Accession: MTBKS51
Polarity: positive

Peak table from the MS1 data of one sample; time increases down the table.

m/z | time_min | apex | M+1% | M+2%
121.103 | 5.89 | 6.8e1 | - | -
170.101 | 5.89 | 6.4e1 | - | -
1406.278 | 5.89 | 5.8e1 | - | -
931.178 | 5.89 | 5.1e1 | - | -
672.126 | 5.89 | 9.2e1 | - | -
186.131 | 5.89 | 8.8e1 | - | -
1011.136 | 5.89 | 6.5e1 | - | -
219.102 | 5.89 | 4.8e1 | - | -
894.290 | 5.89 | 4.8e1 | - | -
502.069 | 5.90 | 1.0e2 | - | -
453.065 | 5.90 | 8.9e1 | - | -
186.128 | 5.90 | 8.6e1 | - | -
401.156 | 5.90 | 7.2e1 | 32 | -
973.244 | 5.90 | 4.7e1 | - | -
536.020 | 5.91 | 8.1e1 | - | -
891.248 | 5.92 | 8.7e1 | - | -
436.105 | 5.92 | 6.6e1 | - | -
837.327 | 5.92 | 5.9e1 | 69 | 29
474.145 | 5.94 | 1.2e2 | - | -
535.035 | 5.94 | 5.4e1 | - | -
207.064 | 5.96 | 5.6e1 | - | -
325.098 | 5.99 | 8.5e1 | - | -
610.184 | 6.00 | 5.5e1 | - | -
355.114 | 6.01 | 6.6e1 | - | -
445.091 | 6.02 | 4.8e1 | - | -
610.192 | 6.04 | 8.4e1 | 44 | -
368.184 | 6.04 | 6.1e1 | - | -
336.102 | 6.10 | 1.2e2 | 32 | -
610.198 | 6.10 | 5.4e1 | - | -
610.186 | 6.12 | 5.6e1 | - | -
535.164 | 6.16 | 1.2e2 | - | -
813.228 | 6.16 | 5.5e1 | - | -
517.157 | 6.16 | 1.1e2 | 34 | -
808.274 | 6.16 | 1.0e2 | 42 | -
576.169 | 6.16 | 9.6e1 | - | -
186.958 | 6.18 | 8.5e1 | - | -
207.064 | 6.19 | 1.1e2 | 18 | -
813.239 | 6.19 | 5.8e1 | - | -
592.163 | 6.19 | 4.9e1 | - | -
141.959 | 6.20 | 8.0e1 | - | -
128.952 | 6.24 | 8.7e1 | - | -
503.305 | 6.27 | 6.7e1 | - | -
545.191 | 6.27 | 4.9e1 | - | -
335.056 | 6.27 | 5.2e1 | - | -
209.151 | 6.27 | 4.8e1 | - | -
154.985 | 6.31 | 5.0e1 | - | -
597.106 | 6.32 | 8.9e1 | - | -
503.310 | 6.32 | 5.9e1 | 36 | 24
161.095 | 6.32 | 5.1e1 | - | -
596.101 | 6.33 | 1.2e2 | - | -
191.142 | 6.33 | 1.0e2 | - | -
560.207 | 6.33 | 6.3e1 | - | -
421.177 | 6.33 | 6.3e1 | - | -
677.255 | 6.33 | 5.6e1 | 41 | -
567.155 | 6.33 | 5.4e1 | 43 | -
113.964 | 6.37 | 1.3e2 | - | -
808.271 | 6.38 | 1.6e2 | 51 | -
517.150 | 6.38 | 5.2e1 | - | -
813.232 | 6.38 | 9.4e1 | - | -
822.285 | 6.38 | 5.5e1 | - | -
567.148 | 6.38 | 5.0e1 | - | -
814.234 | 6.41 | 4.6e1 | - | -
560.205 | 6.42 | 4.9e1 | - | -
559.185 | 6.44 | 8.3e1 | - | -
154.989 | 6.45 | 4.8e1 | - | -
102.013 | 6.54 | 5.1e1 | - | -
102.016 | 6.58 | 5.0e1 | - | -
454.179 | 6.67 | 1.1e2 | 24 | -
317.044 | 6.67 | 6.8e1 | - | -
491.069 | 6.67 | 4.9e1 | - | -
490.062 | 6.68 | 7.5e1 | - | -
335.053 | 6.70 | 9.0e1 | 16 | -
186.954 | 6.70 | 7.7e1 | - | -
102.013 | 6.70 | 5.4e1 | - | -
317.041 | 6.78 | 6.0e1 | - | -
154.987 | 6.80 | 5.9e1 | - | -
154.991 | 6.87 | 5.3e1 | - | -
130.008 | 6.99 | 8.7e1 | - | -
158.002 | 7.12 | 1.2e2 | - | -
615.258 | 7.15 | 6.5e1 | - | -
128.951 | 7.16 | 9.5e1 | - | -
102.016 | 7.20 | 5.0e1 | - | -
186.956 | 7.41 | 1.1e2 | - | -
154.983 | 7.43 | 5.3e1 | - | -
102.013 | 7.48 | 5.1e1 | - | -
141.960 | 7.58 | 8.1e1 | - | -
154.987 | 7.71 | 5.1e1 | - | -
130.967 | 7.72 | 1.1e2 | - | -
102.013 | 7.74 | 5.3e1 | - | -
141.958 | 7.88 | 6.5e1 | - | -
317.043 | 7.96 | 1.3e2 | - | -
447.174 | 7.96 | 7.3e1 | 28 | -
127.038 | 7.96 | 4.8e1 | - | -
317.047 | 7.97 | 1.1e2 | - | -
518.092 | 7.97 | 1.6e2 | - | -
335.055 | 7.97 | 1.5e2 | 18 | -
483.222 | 7.97 | 8.3e1 | - | -
154.988 | 7.97 | 4.9e1 | - | -
519.100 | 8.04 | 6.1e1 | - | -
154.988 | 8.08 | 4.8e1 | - | -
519.106 | 8.21 | 5.0e1 | - | -
662.229 | 8.24 | 8.6e1 | - | -
228.195 | 8.24 | 8.0e1 | - | -
518.095 | 8.27 | 6.4e1 | - | -
944.309 | 8.27 | 6.2e1 | 46 | -
944.320 | 8.28 | 6.0e1 | 47 | 25
661.229 | 8.30 | 1.6e2 | - | -
661.224 | 8.41 | 7.6e1 | - | -
111.983 | 8.42 | 4.8e1 | - | -
130.967 | 8.45 | 1.1e2 | - | -
387.173 | 8.46 | 7.3e1 | - | -
111.984 | 8.51 | 5.1e1 | - | -
154.989 | 8.57 | 4.9e1 | - | -
102.013 | 8.57 | 4.6e1 | - | -
141.960 | 8.58 | 8.1e1 | - | -
661.227 | 8.63 | 5.9e1 | - | -
186.956 | 8.79 | 1.1e2 | - | -
154.986 | 8.79 | 5.4e1 | - | -
676.246 | 8.85 | 1.4e2 | 63 | 22
455.204 | 8.91 | 6.5e1 | - | -
425.125 | 8.92 | 1.5e2 | - | -
488.248 | 8.92 | 1.1e2 | - | -
366.034 | 8.92 | 7.1e1 | - | -
471.231 | 8.92 | 6.1e1 | - | -
489.089 | 8.92 | 5.2e1 | - | -
263.088 | 8.92 | 4.6e1 | - | -
409.156 | 8.93 | 1.2e2 | 31 | 8
795.309 | 8.93 | 1.1e2 | 43 | -
147.065 | 8.93 | 7.8e1 | - | -
811.280 | 8.93 | 7.6e1 | - | -
370.160 | 8.93 | 4.9e1 | - | -
281.097 | 8.94 | 1.6e2 | 20 | -
369.163 | 8.94 | 1.5e2 | - | -
409.152 | 8.95 | 1.4e2 | 27 | -
487.088 | 8.95 | 1.0e2 | 33 | -
409.156 | 9.00 | 1.1e2 | - | -
795.302 | 9.01 | 5.9e1 | - | -
489.089 | 9.01 | 5.0e1 | - | -
419.218 | 9.02 | 1.1e2 | - | -
154.989 | 9.02 | 5.0e1 | - | -
677.240 | 9.02 | 5.0e1 | - | -
277.178 | 9.05 | 6.9e1 | - | -
419.212 | 9.10 | 1.0e2 | - | -
467.212 | 9.10 | 5.1e1 | - | -
432.227 | 9.12 | 1.5e2 | 35 | -
186.956 | 9.13 | 1.2e2 | 12 | -
389.179 | 9.16 | 1.1e2 | - | -
488.255 | 9.17 | 5.8e1 | - | -
154.989 | 9.18 | 5.1e1 | - | -
487.089 | 9.18 | 4.9e1 | - | -
369.160 | 9.23 | 5.8e1 | - | -
288.285 | 9.23 | 1.6e2 | - | -
405.201 | 9.24 | 8.6e1 | - | -
141.959 | 9.25 | 6.9e1 | - | -
675.251 | 9.27 | 8.1e1 | - | -
242.281 | 9.28 | 1.4e2 | 20 | -
432.226 | 9.38 | 1.3e2 | 30 | -
486.087 | 9.38 | 7.9e1 | - | -
791.351 | 9.38 | 7.8e1 | - | -
474.240 | 9.39 | 1.3e2 | 39 | -
419.216 | 9.39 | 1.0e2 | - | -
409.157 | 9.39 | 7.3e1 | - | -
389.179 | 9.40 | 9.6e1 | - | -
369.162 | 9.40 | 6.5e1 | 27 | -
488.252 | 9.42 | 5.4e1 | - | -
186.957 | 9.49 | 9.8e1 | - | -
1016.472 | 9.52 | 5.9e1 | - | -
141.961 | 9.53 | 6.9e1 | - | -
1016.454 | 9.56 | 6.7e1 | 61 | -
128.952 | 9.57 | 7.5e1 | - | -
387.180 | 9.74 | 6.3e1 | - | -
233.188 | 9.80 | 6.7e1 | - | -
504.304 | 9.81 | 5.9e1 | - | -
469.266 | 9.82 | 1.2e2 | 31 | -
186.956 | 9.83 | 9.7e1 | - | -
540.188 | 9.85 | 6.5e1 | - | -
326.238 | 9.85 | 4.9e1 | - | -
504.298 | 9.88 | 5.8e1 | - | -
332.275 | 10.01 | 5.2e1 | - | -
353.259 | 10.03 | 1.6e2 | - | -
191.178 | 10.03 | 1.4e2 | - | -
337.229 | 10.03 | 8.2e1 | 25 | -
297.237 | 10.04 | 8.0e1 | 23 | -
730.260 | 10.04 | 6.6e1 | - | -
659.341 | 10.05 | 6.6e1 | - | -
135.117 | 10.05 | 1.2e2 | 16 | -
694.378 | 10.06 | 1.1e2 | 51 | -
354.263 | 10.06 | 4.7e1 | - | -
497.299 | 10.08 | 6.9e1 | 37 | -
154.989 | 10.11 | 5.0e1 | - | -
390.309 | 10.12 | 1.1e2 | - | -
376.296 | 10.16 | 6.3e1 | - | -
469.269 | 10.17 | 4.7e1 | - | -
154.985 | 10.18 | 4.6e1 | - | -
186.958 | 10.20 | 9.2e1 | - | -
354.272 | 10.31 | 5.5e1 | - | -
497.302 | 10.31 | 4.7e1 | - | -
353.260 | 10.34 | 7.6e1 | - | -
325.228 | 10.34 | 7.4e1 | - | -
141.958 | 10.38 | 5.4e1 | - | -
